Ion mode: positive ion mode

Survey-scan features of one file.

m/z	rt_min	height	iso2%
146.164	0.70	2.5e2	-
110.001	0.71	7.6e2	-
223.986	0.72	4.9e2	-
200.970	0.72	3.4e2	-
111.010	0.72	3.0e2	-
112.006	0.72	3.0e2	-
182.962	0.72	2.8e2	-
263.930	0.72	2.4e2	78
128.019	0.72	2.1e2	-
149.953	0.72	1.9e2	-
640.860	0.72	1.9e2	-
198.938	0.72	1.9e2	-
225.986	0.72	1.9e2	-
222.905	0.72	1.8e2	-
114.988	0.72	1.8e2	-
151.036	0.72	1.7e2	-
114.100	0.74	4.0e2	-
131.127	0.74	3.8e2	-
116.069	0.75	3.3e2	-
290.841	0.77	1.9e3	-
292.842	0.77	6.1e2	-
458.757	0.77	4.3e2	-
460.755	0.77	2.1e2	-
209.007	0.78	4.2e2	-
718.585	0.78	4.0e2	-
208.883	0.78	3.8e2	-
800.538	0.78	3.2e2	-
122.923	0.79	1.0e3	-
722.545	0.79	6.3e2	-
632.629	0.79	5.9e2	-
464.713	0.79	5.5e2	-
806.504	0.79	5.1e2	-
716.586	0.79	5.0e2	-
382.753	0.79	4.7e2	-
548.672	0.79	4.5e2	-
634.628	0.79	4.4e2	-
466.711	0.79	3.0e2	-
802.537	0.79	2.6e2	-
124.923	0.79	1.9e2	-
206.883	0.80	1.1e3	-
251.025	0.81	1.8e3	-
181.960	0.81	9.6e2	-
208.971	0.81	8.9e2	-
112.895	0.81	4.6e2	-
418.942	0.81	2.3e2	-
222.986	0.82	1.3e3	-
224.986	0.82	2.4e2	-
196.047	0.82	2.0e2	-
175.110	0.83	2.9e3	-
296.060	0.83	6.3e2	-
323.934	0.83	4.6e2	-
176.122	0.83	4.5e2	-
222.030	0.83	1.7e2	-
185.032	0.84	5.5e2	-
139.914	0.84	3.8e2	-
341.811	0.84	3.1e2	-
258.106	0.85	3.9e2	-
174.895	0.85	2.2e2	-
148.059	0.86	5.7e2	-
214.057	0.86	4.1e2	-
159.076	0.87	2.7e2	-
219.026	0.87	1.7e2	-
455.101	0.89	1.5e3	-
564.193	0.89	2.1e2	-
353.075	0.90	5.7e2	-
323.066	0.90	3.3e2	-
458.171	0.91	1.4e3	-
543.114	0.91	6.2e2	-
620.218	0.91	5.5e2	-
116.383	0.91	5.3e2	-
147.075	0.91	4.6e2	-
490.162	0.91	4.1e2	-
652.207	0.91	1.7e2	-
116.061	0.92	1.6e3	-
280.080	0.92	1.5e3	-
590.148	0.92	1.4e3	-
513.044	0.92	7.4e2	25
244.088	0.92	7.0e2	-
622.174	0.92	4.6e2	-
395.139	0.92	3.5e2	-
639.095	0.92	2.5e2	-
344.077	0.92	1.8e2	-
740.085	0.92	1.8e2	-
118.031	0.93	9.4e2	-
972.153	0.93	5.7e2	37
677.048	0.93	4.6e2	28
1023.108	0.93	3.6e2	29
397.990	0.93	3.2e2	22
664.093	0.93	2.5e2	-
319.041	0.93	2.1e2	-
482.092	0.93	1.8e2	-
318.031	0.94	1.3e3	-
130.084	0.94	3.0e2	-
320.034	0.94	2.3e2	-
534.139	0.94	1.9e2	-
778.040	0.95	3.2e2	37
545.041	0.95	1.7e2	-
308.078	0.96	1.9e3	-
435.940	0.96	8.2e2	29
705.056	0.96	7.3e2	28
309.089	0.96	4.0e2	-
310.084	0.96	2.2e2	-
832.910	0.96	2.0e2	-
179.047	0.96	1.9e2	-
263.011	0.96	6.6e2	-
346.040	0.96	4.0e2	-
118.086	0.96	2.0e2	-
277.027	0.97	3.0e2	-
104.105	0.97	2.7e2	-
382.073	0.97	2.1e2	-
543.116	1.23	2.6e2	14
118.084	1.32	3.4e2	-
277.028	1.32	1.8e2	-
150.058	1.41	2.0e2	-
179.047	1.43	3.6e2	-
309.089	1.45	6.7e2	-
310.084	1.45	3.4e2	-
308.070	1.46	2.2e3	-
974.171	1.46	5.7e2	34
664.093	1.46	2.0e2	10
705.057	1.47	3.4e2	31
482.093	1.49	2.1e2	10
318.033	1.58	6.0e2	-
677.047	1.58	2.7e2	27
677.052	1.59	2.8e2	26
118.028	1.61	1.3e3	-
280.080	1.61	1.1e3	7
639.097	1.61	6.8e2	20
360.033	1.61	3.7e2	-
1052.035	1.61	2.4e2	47
719.052	1.61	2.1e2	26
332.990	1.66	2.1e2	-
333.997	1.66	1.7e2	-
332.126	1.84	4.1e2	-
613.137	1.88	1.5e3	16
484.101	1.88	4.9e2	-
307.576	1.88	4.5e2	-
308.079	1.88	4.2e2	-
182.078	1.88	3.4e2	-
355.066	1.88	2.3e2	-
165.053	1.89	2.0e2	-
132.098	1.96	4.4e2	-
121.062	2.00	3.4e2	-
132.098	2.05	4.4e2	-
140.033	2.07	1.8e2	-
180.086	2.17	2.9e2	-
124.038	2.18	2.5e2	-
303.078	2.23	1.8e2	-
582.141	2.24	2.7e2	15
282.151	2.24	2.5e2	-
319.042	2.24	2.0e2	-
229.104	2.24	1.9e2	-
692.072	2.25	1.9e2	31
323.058	2.27	2.2e2	-
538.109	2.29	1.6e3	14
226.061	2.38	1.0e3	-
209.041	2.38	4.1e2	-
180.064	2.38	2.2e2	-
227.073	2.38	1.9e2	-
210.067	2.41	9.9e2	-
164.068	2.41	3.8e2	-
192.063	2.41	2.5e2	-
211.079	2.41	1.8e2	-
514.140	2.42	6.9e2	-
125.022	2.44	1.7e2	-
127.038	2.51	2.3e2	-
454.157	2.54	3.0e2	-
241.050	2.54	2.3e2	-
485.198	2.55	2.9e2	-
167.090	2.55	2.0e2	-
384.105	2.62	4.4e2	-
158.080	2.62	2.3e2	-
220.113	2.69	4.5e2	-
125.021	2.72	4.2e2	-
238.091	2.82	3.4e2	10
400.134	2.82	3.3e2	-
188.109	2.82	2.4e2	-
192.137	2.89	5.8e2	-
434.002	2.97	2.3e2	-
435.008	2.97	1.7e2	-
239.145	3.02	2.4e2	-
392.137	3.11	7.4e2	9
158.961	3.11	1.7e2	-
250.143	3.15	1.9e2	-
627.040	3.17	1.8e2	-
155.032	3.18	1.8e2	-
191.032	3.20	4.5e2	-
193.048	3.20	3.3e2	-
205.094	3.22	5.1e2	-
131.048	3.26	1.8e2	-
422.013	3.31	1.7e2	-
502.973	3.31	2.1e2	-
207.053	3.32	1.2e3	-
369.102	3.32	1.0e3	10
817.144	3.32	3.4e2	-
208.062	3.32	2.4e2	-
414.142	3.33	3.7e3	-
862.190	3.33	2.5e3	26
907.237	3.33	1.8e3	34
415.156	3.33	1.1e3	-
416.152	3.33	7.0e2	-
253.109	3.33	6.2e2	-
381.131	3.33	6.1e2	-
987.192	3.33	5.5e2	38
254.105	3.33	5.4e2	-
494.104	3.33	5.3e2	-
130.063	3.33	4.0e2	-
184.113	3.33	3.5e2	-
498.153	3.33	2.9e2	-
942.145	3.33	2.7e2	-
623.157	3.33	2.1e2	-
185.120	3.33	1.7e2	-
202.117	3.34	9.5e2	-
203.129	3.34	2.2e2	-
185.122	3.34	1.8e2	-
548.019	3.35	2.4e2	29
193.047	3.37	4.0e2	-
211.057	3.37	2.0e2	-
207.059	3.42	8.6e2	-
225.073	3.42	5.9e2	-
404.144	3.42	3.2e2	-
440.029	3.42	2.9e2	-
381.166	3.47	1.7e2	-
249.083	3.48	3.4e2	-
369.108	3.52	3.0e2	-
193.047	3.53	2.9e2	-
757.191	3.54	5.4e2	10
158.961	3.62	1.8e2	-
369.108	3.67	4.4e2	-
207.063	3.71	2.5e2	-
353.128	3.71	2.0e2	-
741.198	3.73	3.2e3	11
595.146	3.73	7.7e2	-
433.101	3.73	5.4e2	-
440.137	3.73	4.2e2	-
364.114	3.74	3.5e2	-
398.176	3.81	2.9e2	-
440.028	3.81	2.8e2	-
441.035	3.81	2.4e2	-
369.112	3.81	1.9e2	-
236.131	3.81	1.7e2	-
225.067	3.81	1.9e3	-
790.248	3.81	5.9e2	-
387.119	3.81	5.4e2	-
664.084	3.81	5.0e2	-
404.145	3.81	5.0e2	-
607.121	3.81	4.9e2	-
635.134	3.81	4.4e2	-
795.201	3.81	4.0e2	-
549.165	3.81	3.8e2	-
827.138	3.81	3.4e2	-
773.214	3.81	3.2e2	-
425.073	3.81	3.1e2	-
800.171	3.81	3.1e2	-
826.135	3.81	2.7e2	-
224.067	3.81	1.8e2	-
411.077	3.81	1.8e2	-
208.070	3.82	6.0e2	-
207.412	3.82	4.3e2	-
226.079	3.82	3.8e2	-
207.478	3.82	3.2e2	-
811.199	3.82	2.5e2	-
175.037	3.82	2.3e2	-
386.111	3.83	3.3e2	-
919.086	3.84	6.2e2	-
561.157	3.84	2.0e2	-
399.108	3.85	1.9e3	-
877.158	3.85	6.7e2	27
400.117	3.85	4.9e2	-
401.113	3.85	2.3e2	24
479.065	3.85	1.8e2	-
558.176	3.86	3.1e2	-
238.070	3.86	2.6e2	-
532.981	3.86	2.4e2	-
319.139	3.86	1.9e2	-
161.079	3.86	1.8e2	-
757.188	3.88	2.6e2	14
193.122	3.91	6.8e2	-
355.170	3.91	2.4e2	-
225.071	3.96	8.7e2	-
440.029	3.96	3.2e2	-
441.035	3.96	2.9e2	-
386.111	3.96	2.0e2	-
790.247	3.96	1.7e2	-
411.077	3.96	1.7e2	-
611.139	3.97	1.8e3	-
404.142	3.97	1.1e3	6
425.073	3.97	3.3e2	-
224.068	3.97	2.1e2	-
418.160	3.97	1.9e2	-
208.067	3.97	2.1e2	-
341.131	3.98	2.1e2	-
1257.303	3.99	4.1e2	27
387.193	4.00	2.0e2	-
354.111	4.01	1.8e2	-
207.136	4.02	3.9e2	-
492.135	4.07	2.4e2	-
757.191	4.08	3.4e2	12
757.196	4.08	3.4e2	12
1343.295	4.15	9.6e3	23
354.110	4.15	3.7e2	-
207.064	4.15	2.8e2	-
1347.332	4.15	2.3e2	-
1181.245	4.15	2.0e2	-
193.044	4.17	9.1e2	-
326.055	4.17	3.8e2	-
619.069	4.17	2.0e2	-
194.051	4.17	1.7e2	-
325.047	4.18	6.6e2	-
1373.304	4.19	2.2e2	-
741.193	4.19	2.0e2	-
484.172	4.19	1.9e2	-
595.144	4.25	3.4e3	10
433.100	4.25	5.1e2	-
340.152	4.26	5.7e2	-
231.047	4.26	2.8e2	-
698.149	4.26	2.7e2	-
699.153	4.26	2.7e2	-
361.081	4.26	2.1e2	-
127.038	4.27	2.8e2	-
449.096	4.29	4.7e2	-
1361.309	4.29	1.9e2	36
625.155	4.32	5.5e2	-
235.620	4.33	3.9e2	-
741.196	4.35	1.7e2	-
575.156	4.36	6.3e2	-
772.237	4.36	2.0e2	-
443.287	4.40	2.3e2	-
535.983	4.42	1.7e2	41
399.109	4.43	1.5e3	11
237.064	4.43	1.0e3	10
402.113	4.43	4.7e2	10
240.065	4.43	4.3e2	-
118.031	4.43	3.4e2	-
558.174	4.43	3.4e2	-
880.158	4.43	2.2e2	-
479.067	4.43	2.0e2	-
160.070	4.44	6.9e2	-
130.064	4.44	3.7e2	-
799.309	4.46	3.7e2	-
440.101	4.54	2.0e2	-
207.135	4.55	4.1e2	-
225.145	4.55	2.6e2	-
579.149	4.59	2.9e3	10
433.098	4.59	1.4e3	-
503.175	4.65	2.0e2	-
609.161	4.67	2.1e2	-
219.099	4.68	2.7e2	-
374.135	4.71	2.4e2	-
558.264	4.77	3.5e2	10
355.109	4.78	2.2e2	-
158.960	4.81	1.9e2	-
737.058	4.85	1.7e2	-
1075.121	4.85	1.4e3	32
1074.118	4.85	3.7e2	-
1415.188	4.86	1.1e3	38
340.069	4.86	1.1e3	-
208.070	4.86	9.6e2	-
703.121	4.86	4.0e2	-
512.188	4.86	3.0e2	12
531.094	4.86	1.7e2	-
207.045	4.87	2.2e3	-
323.068	4.87	1.7e3	-
681.140	4.87	1.3e3	-
341.078	4.87	1.1e3	-
698.166	4.87	1.0e3	-
207.405	4.87	9.6e2	-
207.481	4.87	8.6e2	-
1021.205	4.87	6.1e2	-
527.090	4.87	5.6e2	-
175.036	4.87	5.0e2	-
207.282	4.87	4.5e2	-
1361.271	4.87	4.0e2	32
547.128	4.87	3.8e2	-
1385.230	4.87	3.0e2	37
1038.226	4.87	2.8e2	26
209.078	4.87	1.9e2	-
719.094	4.87	1.8e2	-
393.067	4.87	1.7e2	-
665.111	4.87	1.7e2	-
679.124	4.88	5.9e2	-
987.165	4.88	4.2e2	21
1019.190	4.88	3.8e2	-
325.055	4.88	3.3e2	-
633.087	4.88	3.1e2	-
545.110	4.88	2.9e2	-
1020.189	4.88	2.1e2	-
1414.189	4.88	1.8e2	-
887.188	4.88	1.7e2	-
885.174	4.88	1.7e2	-
647.101	4.89	3.2e3	11
1045.163	4.89	6.8e2	22
225.072	4.89	5.9e2	-
517.117	4.89	5.7e2	14
383.102	4.89	3.3e2	-
513.086	4.89	2.0e2	-
391.058	4.89	2.0e2	-
331.112	4.89	2.0e2	-
503.104	4.89	1.8e2	-
813.122	4.90	9.8e2	26
